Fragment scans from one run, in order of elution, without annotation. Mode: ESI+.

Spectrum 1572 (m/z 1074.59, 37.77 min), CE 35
TALL, over 33%: 617.46, 667.31, 685.36, 702.34, 797.61, 798.35, 815.33, 846.44, 911.49, 1056.62
MEDIUM, 8 to 33%: 683.31, 684.46, 770.42, 928.37

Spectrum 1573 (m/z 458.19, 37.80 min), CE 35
TALL, over 33%: 345.08, 430.12, 440.26, 441.12
MEDIUM, 8 to 33%: 229.07, 230.02, 343.17, 373.03, 395.02, 413.23, 415.01, 421.97, 423.16, 439.61

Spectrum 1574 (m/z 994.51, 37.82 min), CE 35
TALL, over 33%: 966.68, 975.88, 976.68, 977.60
MEDIUM, 8 to 33%: 530.42, 739.50, 768.49, 880.54, 881.58, 949.59, 950.62, 958.59, 959.45, 965.80

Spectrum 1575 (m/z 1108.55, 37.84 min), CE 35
TALL, over 33%: 644.41, 882.45, 1090.77, 1091.68
MEDIUM, 8 to 33%: 465.38, 627.36, 763.39, 823.40, 937.71, 994.52, 1063.72, 1073.54, 1080.51, 1089.67

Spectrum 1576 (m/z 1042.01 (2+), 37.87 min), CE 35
TALL, over 33%: 878.52, 988.91, 991.54, 997.83
MEDIUM, 8 to 33%: 961.97, 962.59, 963.49, 989.58, 1024.51, 1025.22, 1120.59, 1121.69, 1205.57, 1548.61

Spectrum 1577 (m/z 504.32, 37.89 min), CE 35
TALL, over 33%: 244.97, 260.18, 486.09, 487.03
MEDIUM, 8 to 33%: 217.12, 358.21, 410.99, 458.05, 460.14, 460.96, 462.96, 468.10, 475.62, 485.26

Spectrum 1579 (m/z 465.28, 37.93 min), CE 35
TALL, over 33%: 437.28, 447.10
MEDIUM, 8 to 33%: 352.30, 380.27, 419.23, 421.24, 448.05
SHORT, up to 8%: 211.20, 239.00, 362.20, 371.01, 420.49, 429.00, 445.03

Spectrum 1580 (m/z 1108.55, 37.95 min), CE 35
TALL, over 33%: 644.34, 1090.52, 1091.51
MEDIUM, 8 to 33%: 465.18, 627.42, 763.41, 781.44, 823.54, 882.27, 937.47, 993.86, 1073.63, 1080.57, 1089.68

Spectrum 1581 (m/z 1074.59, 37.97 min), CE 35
TALL, over 33%: 504.40, 617.51, 667.47, 684.57, 685.36, 702.41, 769.97, 797.48, 798.26, 815.45, 846.44, 911.38, 1055.48, 1056.37

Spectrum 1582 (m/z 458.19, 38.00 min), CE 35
TALL, over 33%: 345.00, 415.09, 430.08, 440.08, 441.19
MEDIUM, 8 to 33%: 229.00, 230.09, 232.92, 343.24, 395.07, 413.15, 414.22, 423.11, 439.35

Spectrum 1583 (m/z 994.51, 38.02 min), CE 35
TALL, over 33%: 966.55, 975.84, 976.55, 977.47
MEDIUM, 8 to 33%: 880.25, 881.36, 949.51, 950.60, 958.60, 959.47
SHORT, up to 8%: 530.36, 865.65, 948.42, 965.10

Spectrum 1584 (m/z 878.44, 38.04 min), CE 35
TALL, over 33%: 765.42, 850.52, 860.38, 861.50
MEDIUM, 8 to 33%: 551.32, 664.46, 741.94, 756.15, 761.40, 763.69, 832.82, 841.90, 843.53, 859.40

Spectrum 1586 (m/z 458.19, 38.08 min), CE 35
TALL, over 33%: 345.23, 415.05, 430.12, 440.06, 441.18
MEDIUM, 8 to 33%: 229.14, 230.13, 344.32, 395.09, 413.15, 414.18, 423.21, 439.21, 457.90

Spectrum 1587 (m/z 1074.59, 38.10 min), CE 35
TALL, over 33%: 617.49, 667.18, 685.37, 702.37, 780.23, 797.83, 798.45, 815.38, 846.48, 910.53, 911.63, 1041.68, 1055.95, 1057.54

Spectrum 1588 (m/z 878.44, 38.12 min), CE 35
TALL, over 33%: 765.47, 850.51, 859.85, 860.53, 861.56
MEDIUM, 8 to 33%: 692.42, 755.91, 761.50, 763.74, 779.27, 831.65, 833.03, 842.00, 843.46

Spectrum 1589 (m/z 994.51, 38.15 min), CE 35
TALL, over 33%: 966.74, 975.65, 976.53, 977.51
MEDIUM, 8 to 33%: 530.33, 739.39, 871.64, 879.77, 881.38, 899.69, 950.52, 958.55, 959.49, 965.92

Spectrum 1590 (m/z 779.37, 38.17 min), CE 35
TALL, over 33%: 664.67, 666.37, 751.35, 760.58, 761.32, 762.41
MEDIUM, 8 to 33%: 480.17, 551.43, 642.83, 657.03, 734.67, 742.94, 744.49, 759.07

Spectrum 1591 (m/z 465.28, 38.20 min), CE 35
TALL, over 33%: 437.29, 447.13
MEDIUM, 8 to 33%: 352.29, 362.18, 380.13, 419.23, 421.22, 446.49
SHORT, up to 8%: 370.97, 420.57, 428.97, 444.91, 448.09, 464.91

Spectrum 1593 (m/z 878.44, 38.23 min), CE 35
TALL, over 33%: 765.47, 850.51, 860.29, 861.45
MEDIUM, 8 to 33%: 551.29, 692.50, 741.30, 761.48, 763.56, 764.33, 779.31, 831.87, 833.32, 859.41

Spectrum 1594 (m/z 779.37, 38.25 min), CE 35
TALL, over 33%: 664.43, 760.53, 761.31, 762.42
MEDIUM, 8 to 33%: 551.28, 643.11, 656.82, 665.18, 666.33, 684.94, 734.36, 743.01, 744.42, 751.61

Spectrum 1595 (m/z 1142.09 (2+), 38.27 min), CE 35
TALL, over 33%: 1029.00, 1124.77, 1818.85, 1819.81
MEDIUM, 8 to 33%: 846.09, 910.30, 969.62, 1105.94, 1123.52, 1175.63, 1437.86, 1438.76, 1666.76, 1801.98

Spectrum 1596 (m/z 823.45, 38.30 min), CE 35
TALL, over 33%: 795.56, 804.59, 805.48
MEDIUM, 8 to 33%: 597.27, 686.78, 708.84, 710.45, 729.01, 729.94, 779.06, 786.90, 787.79, 794.90, 806.60

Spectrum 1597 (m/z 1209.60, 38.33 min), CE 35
TALL, over 33%: 1165.73, 1191.65, 1192.64
MEDIUM, 8 to 33%: 1108.59, 1147.66, 1148.75, 1173.61, 1174.59, 1181.58, 1190.94
SHORT, up to 8%: 1072.76, 1079.63, 1086.81, 1164.92

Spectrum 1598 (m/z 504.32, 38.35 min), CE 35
TALL, over 33%: 486.08, 487.16
MEDIUM, 8 to 33%: 217.22, 245.07, 260.22, 358.20, 410.87, 460.11, 461.00, 462.87, 468.17, 475.86, 484.06, 485.18

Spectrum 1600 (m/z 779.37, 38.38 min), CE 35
TALL, over 33%: 551.37, 664.66, 743.09, 760.76, 761.49, 762.50
MEDIUM, 8 to 33%: 480.17, 666.48, 684.75, 685.99, 734.67, 744.30, 751.46, 759.06

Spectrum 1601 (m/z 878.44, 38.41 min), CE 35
TALL, over 33%: 765.32, 850.50, 859.83, 860.61, 861.53
MEDIUM, 8 to 33%: 741.89, 763.47, 764.10, 784.05, 818.77, 831.93, 833.82, 841.96, 859.11

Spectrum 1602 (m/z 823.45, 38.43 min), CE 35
TALL, over 33%: 795.56, 805.43
MEDIUM, 8 to 33%: 597.14, 687.11, 700.94, 708.97, 710.24, 763.72, 776.89, 779.46, 786.84, 787.65, 804.47, 806.60

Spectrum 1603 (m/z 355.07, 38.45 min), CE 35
TALL, over 33%: 267.00, 337.01
MEDIUM, 8 to 33%: 284.81, 290.98, 336.35
SHORT, up to 8%: 233.06, 311.05, 327.14, 337.98, 354.69

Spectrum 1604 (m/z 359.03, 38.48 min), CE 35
TALL, over 33%: 340.92
MEDIUM, 8 to 33%: 212.04, 342.14
SHORT, up to 8%: 245.05, 270.02, 315.22, 317.89, 330.87, 339.13, 359.09

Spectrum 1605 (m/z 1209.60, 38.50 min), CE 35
TALL, over 33%: 1190.49, 1191.53
MEDIUM, 8 to 33%: 1165.72, 1172.84, 1173.59, 1174.49, 1181.39, 1192.71
SHORT, up to 8%: 1108.58, 1162.93, 1178.48

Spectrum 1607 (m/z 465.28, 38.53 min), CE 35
TALL, over 33%: 437.23, 447.14
MEDIUM, 8 to 33%: 352.25, 380.19, 419.20, 421.16, 429.16, 446.34
SHORT, up to 8%: 342.99, 362.34, 420.25, 445.00, 448.17, 465.00

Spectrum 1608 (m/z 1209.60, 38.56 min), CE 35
TALL, over 33%: 1190.62, 1191.53, 1192.63
MEDIUM, 8 to 33%: 1164.94, 1165.63, 1173.53, 1174.65, 1181.56
SHORT, up to 8%: 1076.65, 1108.47, 1147.85, 1156.15, 1179.70, 1189.91

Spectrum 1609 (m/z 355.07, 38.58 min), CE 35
TALL, over 33%: 266.97, 336.94
MEDIUM, 8 to 33%: 285.00, 291.02
SHORT, up to 8%: 311.04, 313.75, 327.07, 338.02, 354.96

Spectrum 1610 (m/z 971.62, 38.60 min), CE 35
TALL, over 33%: 496.15, 595.29, 708.41, 712.39, 726.44, 840.14, 849.07, 856.78, 878.43, 896.64, 905.26, 951.24, 952.80, 953.77

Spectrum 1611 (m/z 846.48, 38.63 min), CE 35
TALL, over 33%: 617.55, 731.86, 810.06, 827.37, 828.05, 828.85, 829.52
MEDIUM, 8 to 33%: 474.10, 570.28, 587.24, 752.91, 799.86, 801.73, 825.99

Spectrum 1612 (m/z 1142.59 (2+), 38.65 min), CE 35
TALL, over 33%: 825.20, 846.53, 882.00, 910.12, 910.95, 1004.29, 1029.41, 1124.86, 1125.91, 1437.83, 1438.85, 1818.80, 1819.94, 1821.26

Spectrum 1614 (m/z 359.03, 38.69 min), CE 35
TALL, over 33%: 340.48, 341.11
MEDIUM, 8 to 33%: 212.17, 315.04, 338.97, 342.18, 359.06
SHORT, up to 8%: 245.20, 312.62, 313.28, 314.20, 318.07, 323.08, 331.03

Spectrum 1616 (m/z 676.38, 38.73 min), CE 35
TALL, over 33%: 658.01
MEDIUM, 8 to 33%: 465.29, 561.99, 581.98, 582.91, 632.92, 639.58, 640.21, 641.13, 648.08, 655.88, 659.36
SHORT, up to 8%: 540.04, 631.11

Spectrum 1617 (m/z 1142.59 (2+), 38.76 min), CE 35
TALL, over 33%: 910.47, 947.13, 961.56, 969.71, 1028.87, 1070.40, 1121.09, 1123.77, 1124.60, 1125.30, 1437.74, 1666.93, 1818.85, 1819.83

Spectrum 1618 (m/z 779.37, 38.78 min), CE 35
TALL, over 33%: 664.52, 761.16, 762.38
MEDIUM, 8 to 33%: 551.17, 642.94, 643.87, 657.09, 666.21, 719.68, 734.44, 742.81, 751.56, 758.92, 760.41

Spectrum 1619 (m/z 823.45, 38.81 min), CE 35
TALL, over 33%: 795.59, 804.77, 805.55
MEDIUM, 8 to 33%: 687.01, 701.05, 708.96, 710.21, 728.95, 729.94, 777.43, 779.55, 786.92, 787.86, 806.48

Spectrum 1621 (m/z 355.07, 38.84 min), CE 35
TALL, over 33%: 267.06, 336.90
MEDIUM, 8 to 33%: 284.86, 291.05
SHORT, up to 8%: 311.04, 337.95, 339.06

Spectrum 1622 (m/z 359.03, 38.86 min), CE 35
TALL, over 33%: 341.03
MEDIUM, 8 to 33%: 212.20, 315.04, 340.33, 342.16
SHORT, up to 8%: 245.14, 269.98, 312.92, 314.25, 317.98, 331.05, 338.67, 359.08

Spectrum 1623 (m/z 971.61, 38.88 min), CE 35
TALL, over 33%: 496.06, 595.13, 708.12, 726.30, 840.08, 848.74, 856.83, 896.30, 905.27, 934.96, 950.74, 952.69, 953.42, 954.36

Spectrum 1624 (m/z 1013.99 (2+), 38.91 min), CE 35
TALL, over 33%: 877.76, 995.28, 996.15
MEDIUM, 8 to 33%: 848.59, 896.32, 899.97, 905.43, 920.03, 962.34, 967.16, 982.34, 986.64, 996.84, 999.03

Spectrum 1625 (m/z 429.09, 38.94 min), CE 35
TALL, over 33%: 341.06, 410.32, 411.08
MEDIUM, 8 to 33%: 335.06, 385.10, 409.16, 412.05, 428.82
SHORT, up to 8%: 358.57, 369.25, 383.20, 384.29, 393.01, 401.11

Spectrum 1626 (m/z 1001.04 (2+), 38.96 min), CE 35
TALL, over 33%: 837.21, 864.67, 886.11, 906.44, 933.66, 969.66, 982.64, 983.47, 1067.48
MEDIUM, 8 to 33%: 844.59, 887.00, 932.58, 981.65, 1201.83

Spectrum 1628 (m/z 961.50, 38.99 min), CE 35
TALL, over 33%: 572.22, 589.14, 617.40, 667.30, 684.49, 685.22, 702.28, 798.29, 846.60, 944.55
MEDIUM, 8 to 33%: 458.16, 657.30, 815.36, 943.50

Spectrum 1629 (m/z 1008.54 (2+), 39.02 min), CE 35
TALL, over 33%: 758.43, 836.55, 837.26, 932.53, 951.19, 951.83, 971.52, 972.61, 991.28, 1045.65, 1084.62, 1201.80
MEDIUM, 8 to 33%: 845.48, 943.44

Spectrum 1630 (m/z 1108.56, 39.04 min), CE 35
TALL, over 33%: 645.31, 823.46, 938.52, 1090.48, 1091.51, 1092.64
MEDIUM, 8 to 33%: 465.28, 627.37, 644.36, 882.33, 883.46, 937.92, 995.44, 1073.50

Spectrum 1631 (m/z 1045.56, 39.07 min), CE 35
TALL, over 33%: 1015.55, 1026.93, 1027.72, 1028.69
MEDIUM, 8 to 33%: 758.44, 828.44, 845.55, 908.92, 930.75, 992.82, 1000.89, 1001.68, 1009.38, 1010.29

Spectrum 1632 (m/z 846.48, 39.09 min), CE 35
TALL, over 33%: 587.42, 617.49, 827.86, 828.62, 829.55
MEDIUM, 8 to 33%: 473.94, 559.21, 569.23, 570.26, 586.80, 700.39, 731.74, 810.46, 827.08

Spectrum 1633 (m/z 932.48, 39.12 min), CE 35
TALL, over 33%: 817.80, 913.95, 914.65, 915.38
MEDIUM, 8 to 33%: 795.92, 809.97, 818.84, 858.70, 888.67, 895.93, 896.81, 902.44, 909.78, 911.64

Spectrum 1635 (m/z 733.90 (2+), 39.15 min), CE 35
TALL, over 33%: 659.38, 668.39
MEDIUM, 8 to 33%: 575.33, 579.27, 609.86, 611.13, 618.86, 645.55, 650.79, 654.46, 715.00, 715.88, 921.51, 1034.59

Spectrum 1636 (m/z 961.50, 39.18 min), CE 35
TALL, over 33%: 504.42, 571.49, 589.35, 617.42, 667.30, 685.27, 702.42, 846.56, 943.87, 944.58
MEDIUM, 8 to 33%: 554.27, 572.28, 684.45, 798.33

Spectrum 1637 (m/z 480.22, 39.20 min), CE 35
TALL, over 33%: 253.02, 352.09, 462.16
MEDIUM, 8 to 33%: 235.07, 334.20, 365.08, 381.21, 435.23, 436.14, 437.04, 438.81, 452.16, 461.39, 463.10

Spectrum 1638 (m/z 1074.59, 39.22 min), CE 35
TALL, over 33%: 667.10, 685.25, 702.35, 770.34, 798.15, 815.27, 846.57, 911.54, 1055.79, 1056.58, 1057.60
MEDIUM, 8 to 33%: 569.87, 700.38, 780.35

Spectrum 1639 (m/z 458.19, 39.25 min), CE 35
TALL, over 33%: 345.06, 415.13, 430.23, 440.08, 441.04
MEDIUM, 8 to 33%: 228.97, 343.18, 355.04, 413.19, 414.20, 416.91, 423.02, 439.35, 457.89

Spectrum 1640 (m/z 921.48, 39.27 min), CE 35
TALL, over 33%: 902.78, 903.65
MEDIUM, 8 to 33%: 579.35, 694.43, 793.34, 804.64, 806.74, 822.59, 876.09, 884.86, 885.77, 893.70, 898.84, 904.47

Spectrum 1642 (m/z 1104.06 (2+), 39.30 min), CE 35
TALL, over 33%: 1047.56, 1048.21, 1054.91, 1086.62, 1087.29
MEDIUM, 8 to 33%: 933.48, 1030.54, 1038.77, 1039.50, 1081.43, 1082.22, 1085.94, 1090.03, 1090.71

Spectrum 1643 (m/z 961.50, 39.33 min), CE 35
TALL, over 33%: 617.40, 685.23, 702.31, 798.40, 846.56, 942.82, 943.57, 944.58
MEDIUM, 8 to 33%: 504.43, 554.19, 571.57, 589.28, 667.00, 684.36

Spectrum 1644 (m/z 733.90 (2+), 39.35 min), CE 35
TALL, over 33%: 659.56, 668.47, 715.93
MEDIUM, 8 to 33%: 575.44, 579.32, 597.05, 610.01, 611.36, 618.91, 620.12, 638.99, 654.32, 715.04, 1034.40

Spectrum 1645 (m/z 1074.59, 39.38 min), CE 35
TALL, over 33%: 617.47, 685.32, 770.26, 798.37, 846.45, 1041.82, 1055.98
MEDIUM, 8 to 33%: 554.34, 667.30, 702.31, 797.56, 815.49, 960.08, 1057.60

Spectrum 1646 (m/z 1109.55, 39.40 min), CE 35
TALL, over 33%: 644.36, 1090.81, 1091.61, 1092.61
MEDIUM, 8 to 33%: 645.44, 764.47, 823.53, 883.38, 937.77, 938.51, 1065.73, 1073.59, 1074.74, 1081.73

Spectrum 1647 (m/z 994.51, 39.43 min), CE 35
TALL, over 33%: 966.62, 975.90, 976.66, 977.57
MEDIUM, 8 to 33%: 530.30, 880.14, 881.68, 948.68, 949.91, 950.66, 958.01, 958.68, 959.49, 973.86

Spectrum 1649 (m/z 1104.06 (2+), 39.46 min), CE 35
TALL, over 33%: 1039.28, 1047.92, 1086.35, 1087.22, 1090.34
MEDIUM, 8 to 33%: 933.52, 974.45, 982.96, 1030.29, 1038.33, 1054.47, 1055.15, 1081.53, 1082.18

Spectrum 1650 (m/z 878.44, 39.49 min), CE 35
TALL, over 33%: 765.39, 850.65, 859.80, 860.55, 861.45
MEDIUM, 8 to 33%: 741.59, 743.12, 755.83, 761.50, 763.88, 833.77, 841.78, 842.73, 849.90

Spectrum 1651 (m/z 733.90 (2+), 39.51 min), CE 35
TALL, over 33%: 659.40, 668.64, 715.04, 715.97
MEDIUM, 8 to 33%: 575.60, 579.35, 611.07, 619.09, 620.16, 638.92, 639.92, 688.98, 697.93, 714.16

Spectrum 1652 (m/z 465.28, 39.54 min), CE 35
TALL, over 33%: 437.20, 447.10
MEDIUM, 8 to 33%: 352.10, 380.17, 419.25, 420.92, 464.97
SHORT, up to 8%: 362.19, 371.07, 421.91, 423.90, 445.03, 446.45, 448.01

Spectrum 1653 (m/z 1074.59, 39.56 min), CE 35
TALL, over 33%: 1041.77, 1042.64
MEDIUM, 8 to 33%: 617.48, 780.31, 798.33, 813.04, 815.30, 845.85, 846.49, 927.69, 960.15, 1055.74, 1056.58, 1057.62

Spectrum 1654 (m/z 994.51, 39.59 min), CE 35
TALL, over 33%: 966.65, 975.97, 976.64, 977.62
MEDIUM, 8 to 33%: 857.85, 863.44, 871.96, 880.79, 881.62, 948.66, 950.64, 958.47, 959.44, 963.06

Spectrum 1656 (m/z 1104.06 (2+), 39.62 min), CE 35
TALL, over 33%: 1047.76, 1055.02, 1086.05, 1087.02
MEDIUM, 8 to 33%: 819.66, 974.92, 989.87, 1031.41, 1039.56, 1046.72, 1048.67, 1078.05, 1082.33, 1090.11

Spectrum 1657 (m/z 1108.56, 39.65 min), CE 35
TALL, over 33%: 644.32, 882.42, 1089.83, 1090.66, 1091.47
MEDIUM, 8 to 33%: 676.37, 763.44, 937.67, 993.65, 994.56, 1061.70, 1071.64, 1072.45, 1080.27

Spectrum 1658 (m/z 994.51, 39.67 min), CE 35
TALL, over 33%: 966.45, 975.86, 976.59, 977.49
MEDIUM, 8 to 33%: 879.64, 881.45, 932.56, 947.69, 949.48, 950.50, 958.64, 959.61
SHORT, up to 8%: 768.22, 857.78

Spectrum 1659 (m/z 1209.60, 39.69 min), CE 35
TALL, over 33%: 1165.52, 1191.64, 1192.71
MEDIUM, 8 to 33%: 1108.43, 1147.48, 1174.56, 1177.78, 1181.61, 1190.92
SHORT, up to 8%: 1096.62, 1148.60, 1163.45, 1173.69, 1190.16

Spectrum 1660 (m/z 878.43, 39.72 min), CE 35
TALL, over 33%: 841.80, 850.46, 859.63, 860.30, 861.33
MEDIUM, 8 to 33%: 742.16, 755.90, 763.38, 764.27, 765.41, 783.98, 784.86, 831.90, 833.62

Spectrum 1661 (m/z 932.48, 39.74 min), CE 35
TALL, over 33%: 914.18
MEDIUM, 8 to 33%: 723.33, 809.84, 818.04, 838.68, 867.77, 884.38, 885.54, 888.09, 888.78, 895.97, 901.57, 902.61, 915.42

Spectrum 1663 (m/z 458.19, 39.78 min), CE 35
TALL, over 33%: 345.17, 414.98, 430.09, 440.07, 441.11
MEDIUM, 8 to 33%: 343.16, 412.09, 413.14, 414.14, 416.94, 422.21, 423.24, 437.97, 439.25

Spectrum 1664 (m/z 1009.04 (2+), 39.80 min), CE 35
TALL, over 33%: 836.83, 837.72, 932.52, 951.06, 951.90, 971.52, 977.88, 990.81, 991.79, 1045.65, 1201.76
MEDIUM, 8 to 33%: 758.45, 933.55, 1046.68

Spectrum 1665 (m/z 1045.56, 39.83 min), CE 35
TALL, over 33%: 1026.77, 1027.60
MEDIUM, 8 to 33%: 758.69, 845.26, 922.65, 930.78, 983.33, 997.59, 998.70, 1000.42, 1001.72, 1008.90, 1015.63, 1028.56

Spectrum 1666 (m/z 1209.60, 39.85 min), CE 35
TALL, over 33%: 1165.68, 1191.67, 1192.63
MEDIUM, 8 to 33%: 1096.68, 1148.75, 1166.58, 1174.58, 1175.49, 1178.03, 1181.77, 1182.74, 1190.98, 1193.77
SHORT, up to 8%: 1173.62

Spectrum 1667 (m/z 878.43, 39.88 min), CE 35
TALL, over 33%: 850.38, 860.00, 860.71, 861.46
MEDIUM, 8 to 33%: 664.22, 692.30, 741.91, 742.85, 755.97, 764.08, 765.38, 842.89, 849.67, 859.17

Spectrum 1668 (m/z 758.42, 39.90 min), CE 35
TALL, over 33%: 739.84, 740.60
MEDIUM, 8 to 33%: 622.03, 635.99, 643.91, 663.91, 665.01, 711.89, 714.55, 721.89, 723.41, 738.05, 739.19, 741.54

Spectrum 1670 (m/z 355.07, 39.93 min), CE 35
TALL, over 33%: 267.00, 336.91
MEDIUM, 8 to 33%: 284.95, 291.08
SHORT, up to 8%: 233.02, 311.11, 338.07, 339.12, 354.71

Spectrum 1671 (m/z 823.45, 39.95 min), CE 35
TALL, over 33%: 804.56, 805.55
MEDIUM, 8 to 33%: 686.75, 708.89, 779.46, 787.20, 795.32, 806.58
SHORT, up to 8%: 701.18, 728.75, 730.05, 778.44, 788.08, 803.05

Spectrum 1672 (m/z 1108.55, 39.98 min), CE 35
TALL, over 33%: 644.25, 882.33, 1090.52, 1091.54, 1092.47
MEDIUM, 8 to 33%: 465.47, 763.45, 764.35, 823.45, 883.32, 937.54, 938.60, 994.54, 1073.55

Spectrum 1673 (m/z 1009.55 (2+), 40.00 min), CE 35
TALL, over 33%: 836.91, 932.50, 942.77, 951.26, 952.03, 971.54, 976.83, 977.78, 990.55, 991.24, 991.87, 994.89, 1045.58, 1201.71

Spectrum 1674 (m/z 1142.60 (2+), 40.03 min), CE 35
TALL, over 33%: 1123.59, 1124.76
MEDIUM, 8 to 33%: 938.61, 970.03, 990.11, 1003.74, 1005.70, 1078.45, 1097.86, 1106.21, 1111.32, 1115.67, 1438.88, 1819.77

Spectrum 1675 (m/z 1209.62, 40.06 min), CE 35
TALL, over 33%: 1165.62, 1181.68, 1191.61
MEDIUM, 8 to 33%: 1094.75, 1096.59, 1147.71, 1173.26, 1174.29, 1177.03, 1189.84, 1190.98, 1192.60
SHORT, up to 8%: 1149.36, 1164.00

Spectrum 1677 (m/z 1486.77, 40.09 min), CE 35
TALL, over 33%: 1422.75
SHORT, up to 8%: 1054.69, 1405.85

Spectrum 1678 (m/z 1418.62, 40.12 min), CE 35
TALL, over 33%: 1354.12, 1364.26, 1366.58, 1382.27, 1383.53, 1384.74, 1400.70
MEDIUM, 8 to 33%: 931.31, 1028.31, 1058.45, 1118.54, 1312.92, 1365.75, 1401.57

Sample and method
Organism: Homo sapiens
MS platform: Thermo LTQ XL
Material: sweat
Fraction: gel slice 9
Method: gel loaded with 175ug_Peptide
Treatment: exercise on treadmill
This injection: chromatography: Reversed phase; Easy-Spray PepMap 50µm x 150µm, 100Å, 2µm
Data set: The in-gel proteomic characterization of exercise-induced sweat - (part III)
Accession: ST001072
